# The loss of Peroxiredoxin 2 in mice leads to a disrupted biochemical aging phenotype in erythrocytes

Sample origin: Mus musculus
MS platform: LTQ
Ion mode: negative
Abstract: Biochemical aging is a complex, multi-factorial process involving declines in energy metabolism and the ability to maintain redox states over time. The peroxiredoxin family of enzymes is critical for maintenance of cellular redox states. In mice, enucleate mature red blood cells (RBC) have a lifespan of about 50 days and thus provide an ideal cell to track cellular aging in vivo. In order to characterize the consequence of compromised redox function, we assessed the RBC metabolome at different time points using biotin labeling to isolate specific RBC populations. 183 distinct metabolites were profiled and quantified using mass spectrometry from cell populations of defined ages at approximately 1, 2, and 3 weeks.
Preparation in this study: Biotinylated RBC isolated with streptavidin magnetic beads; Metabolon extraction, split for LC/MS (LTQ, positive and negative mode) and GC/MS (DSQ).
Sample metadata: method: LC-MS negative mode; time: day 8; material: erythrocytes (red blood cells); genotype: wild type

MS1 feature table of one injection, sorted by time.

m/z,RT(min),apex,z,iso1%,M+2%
296.5,4.03,2.6e3,-,-,-
378.7,4.03,1.9e3,-,-,-
477.9,4.03,1.9e3,-,-,-
446.7,4.03,1.9e3,-,-,-
693.0,4.03,1.8e3,1,66,-
456.3,4.03,1.8e3,-,-,-
577.0,4.03,1.7e3,-,-,-
561.2,4.03,1.7e3,1,54,-
813.5,4.03,1.6e3,-,-,-
457.4,4.03,1.5e3,-,-,-
729.9,4.03,1.4e3,-,-,-
411.1,4.03,1.3e3,-,-,-
585.2,4.03,1.3e3,-,-,-
314.3,4.03,7.8e3,-,-,-
215.1,4.03,5.8e3,-,-,-
250.2,4.03,4.3e3,-,-,-
328.8,4.03,4.2e3,-,-,-
326.7,4.03,3.6e3,-,-,-
264.3,4.03,2.3e3,-,-,-
329.6,4.03,2.1e3,-,-,-
633.4,4.03,1.9e3,-,-,-
532.4,4.03,1.9e3,-,-,-
357.6,4.03,1.8e3,-,-,-
353.4,4.03,1.7e3,-,-,-
470.8,4.03,1.7e3,-,-,-
460.5,4.03,1.6e3,-,-,-
512.7,4.03,1.5e3,-,-,-
760.5,4.03,1.5e3,-,-,-
432.6,4.03,1.5e3,-,-,-
291.0,4.03,1.3e3,-,-,-
219.1,4.04,1.2e4,-,-,-
253.2,4.04,1.0e4,-,-,-
203.1,4.04,8.5e3,-,-,-
178.2,4.04,6.8e3,-,-,-
587.7,4.04,6.4e3,-,-,-
271.3,4.04,6.0e3,-,-,-
221.0,4.04,5.9e3,-,-,-
536.5,4.04,3.3e3,-,-,-
386.7,4.04,2.9e3,-,-,-
323.1,4.04,2.8e3,-,-,-
192.2,4.04,2.6e3,-,-,-
890.7,4.04,2.6e3,-,-,-
439.0,4.04,2.6e3,-,-,-
337.2,4.04,2.4e3,-,-,-
234.1,4.04,2.3e3,-,-,-
266.3,4.04,2.2e3,-,-,-
263.1,4.04,2.1e3,-,-,-
517.8,4.04,2.1e3,-,-,-
451.6,4.04,1.9e3,-,-,-
696.8,4.04,1.9e3,-,-,-
216.3,4.04,1.8e3,-,-,-
610.6,4.04,1.8e3,-,-,-
488.5,4.04,1.7e3,-,-,-
393.6,4.04,1.6e3,-,-,-
753.1,4.04,1.6e3,-,-,-
623.7,4.04,1.6e3,-,-,-
725.8,4.04,1.4e3,-,-,-
294.3,4.04,1.4e3,-,-,-
524.8,4.04,1.3e3,-,-,-
685.8,4.04,1.3e3,-,-,-
219.9,4.05,1.3e4,-,-,-
203.4,4.05,1.3e4,-,-,-
316.0,4.05,1.1e4,-,-,-
218.1,4.05,8.9e3,-,-,-
476.2,4.05,2.9e3,-,-,-
480.0,4.05,2.1e3,-,-,-
346.8,4.05,1.9e3,-,-,-
249.1,4.05,1.9e3,-,-,-
354.6,4.05,1.8e3,-,-,-
396.3,4.05,1.8e3,-,-,-
567.8,4.05,1.7e3,1,39,-
462.5,4.05,1.7e3,-,-,-
260.2,4.05,1.7e3,-,-,-
431.6,4.05,1.6e3,-,-,-
784.9,4.05,1.5e3,-,-,-
529.2,4.05,1.4e3,-,-,-
657.0,4.05,1.3e3,-,-,-
330.6,4.05,3.5e3,-,-,-
408.3,4.05,2.1e3,-,-,-
524.5,4.05,2.1e3,-,-,-
246.9,4.05,2.1e3,-,-,-
590.6,4.05,1.9e3,-,-,-
755.8,4.05,1.9e3,-,-,-
426.7,4.05,1.8e3,-,-,-
324.2,4.05,1.7e3,-,-,-
236.3,4.05,1.6e3,-,-,-
397.8,4.05,1.6e3,-,-,-
562.8,4.05,1.5e3,-,-,-
585.9,4.05,1.5e3,-,-,-
486.2,4.05,1.4e3,-,-,-
702.4,4.05,1.4e3,-,-,-
401.9,4.05,1.4e3,-,-,-
666.0,4.05,1.3e3,-,-,-
477.2,4.06,2.9e3,-,-,-
373.5,4.06,2.8e3,-,-,-
456.7,4.06,2.4e3,-,-,-
308.4,4.06,1.8e3,-,-,-
391.0,4.06,1.6e3,-,-,-
606.2,4.07,2.0e3,-,-,-
362.5,4.07,1.8e3,-,-,-
414.0,4.07,1.8e3,-,-,-
445.6,4.07,1.7e3,-,-,-
530.4,4.07,1.7e3,-,-,-
396.8,4.07,1.6e3,-,-,-
499.4,4.07,1.6e3,-,-,-
565.7,4.07,1.4e3,-,-,-
440.3,4.08,2.8e3,-,-,-
604.1,4.08,2.4e3,-,-,-
464.8,4.08,1.6e3,-,-,-
458.0,4.08,1.4e3,-,-,-
434.1,4.08,2.4e3,-,-,-
475.2,4.08,1.6e3,-,-,-
716.6,4.08,1.5e3,-,-,-
529.7,4.08,1.4e3,-,-,-
532.8,4.09,2.7e3,-,-,-
311.0,4.09,2.6e3,-,-,-
663.9,4.09,2.4e3,-,-,-
588.9,4.09,2.4e3,-,-,-
739.9,4.09,2.1e3,-,-,-
589.8,4.09,1.6e3,-,-,-
769.3,4.09,1.5e3,-,-,-
394.6,4.09,1.5e3,-,-,-
625.0,4.09,1.3e3,-,-,-
704.9,4.09,1.3e3,-,-,-
328.4,4.10,3.1e3,-,-,-
612.7,4.10,1.9e3,-,-,-
460.8,4.10,1.9e3,-,-,-
502.6,4.10,1.7e3,-,-,-
300.2,4.10,1.6e3,-,-,-
520.4,4.10,1.3e3,-,-,-
228.3,4.10,4.9e3,-,-,-
484.6,4.10,2.1e3,-,-,-
341.0,4.10,2.0e3,-,-,-
417.7,4.10,1.5e3,-,-,-
363.2,4.11,2.8e3,-,-,-
338.5,4.11,1.8e3,-,-,-
501.7,4.11,1.5e3,-,-,-
345.6,4.11,1.3e3,-,-,-
439.9,4.12,2.6e3,-,-,-
142.2,4.12,2.5e3,-,-,-
416.8,4.12,2.4e3,-,-,-
220.2,4.12,2.1e3,-,-,-
342.2,4.12,2.0e3,-,-,-
456.2,4.12,2.0e3,-,-,-
412.8,4.12,2.0e3,-,-,-
343.2,4.12,1.5e3,-,-,-
386.8,4.12,1.3e3,-,-,-
326.6,4.13,2.5e3,-,-,-
264.2,4.13,2.5e3,-,-,-
365.3,4.13,2.4e3,-,-,-
343.9,4.13,1.6e3,-,-,-
288.6,4.13,1.6e3,-,-,-
275.0,4.13,1.5e3,-,-,-
450.8,4.13,1.3e3,-,-,-
376.8,4.13,1.6e3,-,-,-
480.5,4.13,1.6e3,-,-,-
348.5,4.13,1.5e3,-,-,-
414.7,4.13,1.4e3,-,-,-
294.1,4.14,2.3e3,-,-,-
476.4,4.14,1.8e3,-,-,-
258.4,4.14,1.6e3,-,-,-
529.1,4.14,1.5e3,-,-,-
481.6,4.14,1.5e3,-,-,-
244.1,4.15,2.9e3,-,-,-
431.3,4.15,1.6e3,-,-,-
236.8,4.15,1.6e3,-,-,-
512.4,4.15,1.5e3,-,-,-
462.7,4.15,1.5e3,-,-,-
469.9,4.15,1.4e3,-,-,-
385.7,4.15,1.3e3,-,-,-
471.4,4.15,1.3e3,-,-,-
367.5,4.16,2.7e3,-,-,-
371.8,4.16,1.6e3,-,-,-
581.8,4.16,1.4e3,-,-,-
436.7,4.16,1.4e3,-,-,-
413.8,4.16,1.3e3,-,-,-
313.2,4.16,6.9e3,-,-,-
272.4,4.16,2.5e3,-,-,-
314.3,4.16,2.5e3,-,-,-
524.1,4.16,2.4e3,-,-,-
396.7,4.16,1.7e3,-,-,-
602.3,4.16,1.4e3,-,-,-
564.2,4.16,1.4e3,1,57,-
162.1,4.17,8.5e3,-,-,-
216.2,4.17,1.9e3,-,-,-
553.9,4.17,1.9e3,1,50,-
624.3,4.17,1.7e3,-,-,-
689.7,4.17,1.6e3,-,-,-
399.8,4.17,1.4e3,-,-,-
392.8,4.17,1.3e3,-,-,-
673.4,4.18,2.2e3,1,63,-
359.7,4.18,2.0e3,-,-,-
267.3,4.18,1.9e3,-,-,-
424.6,4.18,1.6e3,-,-,-
338.2,4.18,1.6e3,-,-,-
699.4,4.18,1.5e3,1,35,-
459.7,4.18,1.4e3,-,-,-
417.9,4.19,3.6e3,-,-,-
264.6,4.19,3.0e3,-,-,-
327.2,4.19,2.8e3,-,-,-
532.3,4.19,1.7e3,-,-,-
479.1,4.19,1.3e3,-,-,-
328.9,4.19,3.4e3,-,-,-
374.2,4.19,1.7e3,-,-,-
354.9,4.19,1.7e3,-,-,-
524.6,4.19,1.5e3,-,-,-
516.4,4.19,1.5e3,-,-,-
487.9,4.19,1.4e3,-,-,-
435.6,4.19,1.4e3,-,-,-
300.5,4.20,2.8e3,-,-,-
503.6,4.20,2.2e3,-,-,-
625.7,4.20,1.5e3,-,-,-
381.6,4.20,1.5e3,-,-,-
467.8,4.20,1.4e3,-,-,-
546.8,4.20,1.3e3,-,-,-
329.7,4.21,2.0e3,-,-,-
482.5,4.21,1.9e3,-,-,-
434.6,4.21,1.7e3,-,-,-
490.6,4.21,1.7e3,-,-,-
519.7,4.21,1.4e3,-,-,-
308.6,4.21,1.4e3,-,-,-
492.1,4.22,1.4e3,-,-,-
502.2,4.22,3.2e3,-,-,-
224.2,4.22,2.1e3,-,-,-
434.0,4.22,1.8e3,-,-,-
464.9,4.22,1.7e3,-,-,-
479.7,4.22,1.7e3,-,-,-
708.3,4.22,1.4e3,1,58,-
425.5,4.22,1.4e3,-,-,-
372.7,4.23,3.2e3,-,-,-
524.3,4.23,2.5e3,-,-,-
475.0,4.23,2.3e3,-,-,-
450.6,4.23,1.8e3,-,-,-
415.1,4.23,1.6e3,-,-,-
522.9,4.23,1.5e3,-,-,-
331.7,4.23,1.4e3,-,-,-
332.6,4.24,1.7e3,-,-,-
404.8,4.24,1.5e3,-,-,-
387.7,4.24,1.3e3,-,-,-
340.3,4.24,1.3e3,-,-,-
274.5,4.25,2.3e3,-,-,-
343.8,4.25,1.9e3,-,-,-
377.1,4.25,1.5e3,-,-,-
581.5,4.25,1.3e3,-,-,-
351.2,4.25,1.3e3,-,-,-
353.6,4.25,1.3e3,-,-,-
501.0,4.25,1.3e3,-,-,-
492.9,4.25,1.3e3,-,-,-
348.8,4.25,2.2e3,-,-,-
384.6,4.25,2.1e3,-,-,-
439.7,4.25,1.9e3,-,-,-
432.9,4.25,1.9e3,-,-,-
878.1,4.25,1.5e3,-,-,-
613.3,4.25,1.5e3,-,-,-
429.1,4.25,1.4e3,-,-,-
584.1,4.25,1.3e3,-,-,-
140.2,4.26,2.2e3,-,-,-
442.9,4.26,1.9e3,-,-,-
366.4,4.26,1.8e3,-,-,-
348.2,4.26,1.7e3,-,-,-
504.0,4.26,1.6e3,1,46,-
339.5,4.26,1.4e3,-,-,-
460.8,4.26,1.3e3,-,-,-
491.0,4.27,1.4e3,-,-,-
398.7,4.28,2.4e3,-,-,-
326.6,4.28,2.4e3,-,-,-
250.2,4.28,1.7e3,-,-,-
492.4,4.28,1.6e3,-,-,-
413.7,4.28,1.5e3,-,-,-
409.7,4.28,1.4e3,-,-,-
385.1,4.28,1.3e3,-,-,-
415.8,4.28,1.3e3,-,-,-
580.6,4.28,1.3e3,-,-,-
489.5,4.28,1.3e3,-,-,-
286.6,4.29,3.8e3,1,25,-
266.3,4.29,1.8e3,-,-,-
337.0,4.29,1.7e3,-,-,-
503.2,4.29,1.6e3,-,-,-
394.9,4.29,1.5e3,-,-,-
315.4,4.29,1.4e3,-,-,-
440.6,4.30,5.0e3,-,-,-
476.3,4.30,2.1e3,-,-,-
338.7,4.30,1.9e3,-,-,-
376.4,4.30,1.8e3,-,-,-
553.3,4.30,1.5e3,-,-,-
372.3,4.31,2.9e3,-,-,-
302.8,4.31,2.0e3,-,-,-
386.1,4.31,1.6e3,-,-,-
389.1,4.31,1.5e3,-,-,-
672.2,4.31,1.5e3,-,-,-
346.1,4.31,1.4e3,-,-,-
436.0,4.31,1.4e3,-,-,-
416.3,4.32,5.9e3,1,35,-
373.2,4.32,2.9e3,-,-,-
310.3,4.32,1.7e3,-,-,-
357.3,4.32,1.5e3,-,-,-
549.8,4.32,1.4e3,-,-,-
391.0,4.32,1.3e3,-,-,-
817.1,4.32,1.3e3,-,-,-
478.6,4.32,2.0e3,-,-,-
378.4,4.32,1.9e3,-,-,-
432.5,4.32,1.8e3,1,43,-
573.4,4.32,1.5e3,-,-,-
400.2,4.32,1.4e3,-,-,-
349.3,4.32,1.3e3,-,-,-
338.1,4.32,1.3e3,-,-,-
418.4,4.33,4.3e3,-,-,-
414.7,4.33,1.9e3,-,-,-
586.3,4.33,1.9e3,-,-,-
468.5,4.33,1.8e3,-,-,-
347.2,4.33,1.5e3,-,-,-
551.3,4.33,1.5e3,-,-,-
472.6,4.33,1.4e3,-,-,-
272.9,4.34,3.3e3,-,-,-
417.0,4.34,2.2e3,-,-,-
348.6,4.34,2.1e3,-,-,-
524.7,4.34,2.0e3,-,-,-
546.1,4.34,2.0e3,-,-,-
324.8,4.34,1.8e3,-,-,-
300.2,4.34,1.8e3,-,-,-
345.5,4.34,1.7e3,-,-,-
216.2,4.34,1.7e3,-,-,-
498.4,4.34,1.6e3,-,-,-
429.7,4.34,1.5e3,-,-,-
453.9,4.34,1.5e3,-,-,-
413.2,4.34,1.5e3,-,-,-
434.4,4.35,2.5e3,-,-,-
238.1,4.35,1.8e3,-,-,-
276.4,4.35,1.6e3,-,-,-
469.7,4.35,1.4e3,-,-,-
260.1,4.35,1.4e3,-,-,-
261.2,4.35,6.7e3,1,29,-
370.8,4.35,2.4e3,-,-,-
246.1,4.35,1.8e3,-,-,-
704.9,4.35,1.5e3,1,62,-
359.0,4.35,1.4e3,-,-,-
330.5,4.36,4.0e3,-,-,-
248.1,4.36,2.9e3,-,-,-
331.2,4.36,2.3e3,-,-,-
670.2,4.36,2.3e3,-,-,-
341.2,4.36,1.7e3,-,-,-
619.2,4.36,1.7e3,-,-,-
652.4,4.36,1.6e3,-,-,-
477.5,4.36,1.6e3,-,-,-
362.3,4.36,1.6e3,-,-,-
431.5,4.36,1.4e3,-,-,-
512.2,4.37,9.1e3,1,31,16
225.2,4.37,4.3e3,-,-,-
399.1,4.37,2.6e3,-,-,-
350.5,4.37,2.3e3,-,-,-
618.8,4.37,2.3e3,-,-,-
462.4,4.37,2.3e3,-,-,-
226.2,4.37,2.2e3,-,-,-
620.0,4.37,1.6e3,-,-,-
428.8,4.37,1.4e3,-,-,-
390.2,4.37,1.4e3,-,-,-
447.5,4.37,1.4e3,-,-,-
228.4,4.38,9.2e3,-,-,-
395.9,4.38,2.4e3,-,-,-
476.0,4.38,1.9e3,-,-,-
523.8,4.38,1.8e3,-,-,-
408.9,4.38,1.4e3,-,-,-
300.6,4.38,3.0e3,-,-,-
640.6,4.38,2.5e3,-,-,-
506.5,4.38,1.9e3,-,-,-
484.9,4.38,1.9e3,-,-,-
473.3,4.38,1.7e3,-,-,-
393.6,4.38,1.6e3,-,-,-
387.5,4.38,1.6e3,-,-,-
606.4,4.38,1.6e3,-,-,-
534.0,4.38,1.4e3,-,-,-
358.6,4.38,1.3e3,-,-,-
502.4,4.39,2.6e3,-,-,-
259.1,4.39,2.5e3,-,-,-
406.5,4.39,1.7e3,-,-,-
428.2,4.39,1.7e3,-,-,-
501.2,4.39,1.4e3,-,-,-
617.3,4.39,1.4e3,-,-,-
386.6,4.39,1.4e3,-,-,-
426.4,4.39,1.4e3,-,-,-
144.4,4.40,1.0e4,-,-,-
440.4,4.40,4.7e3,-,-,-
125.1,4.40,4.3e3,-,-,-
222.2,4.40,2.7e3,-,-,-
309.2,4.40,2.6e3,-,-,-
460.6,4.40,2.5e3,-,-,-
436.8,4.40,2.2e3,-,-,-
591.1,4.40,1.7e3,-,-,-
559.3,4.40,1.6e3,-,-,-
466.5,4.40,1.5e3,-,-,-
448.8,4.40,1.5e3,-,-,-
374.7,4.41,6.4e3,-,-,-
313.0,4.41,5.0e3,1,24,-
478.0,4.41,1.9e3,-,-,-
336.2,4.41,1.6e3,-,-,-
380.4,4.41,1.4e3,-,-,-
326.4,4.41,2.5e3,-,-,-
286.9,4.41,2.4e3,-,-,-
340.6,4.41,1.8e3,-,-,-
353.1,4.41,1.7e3,-,-,-
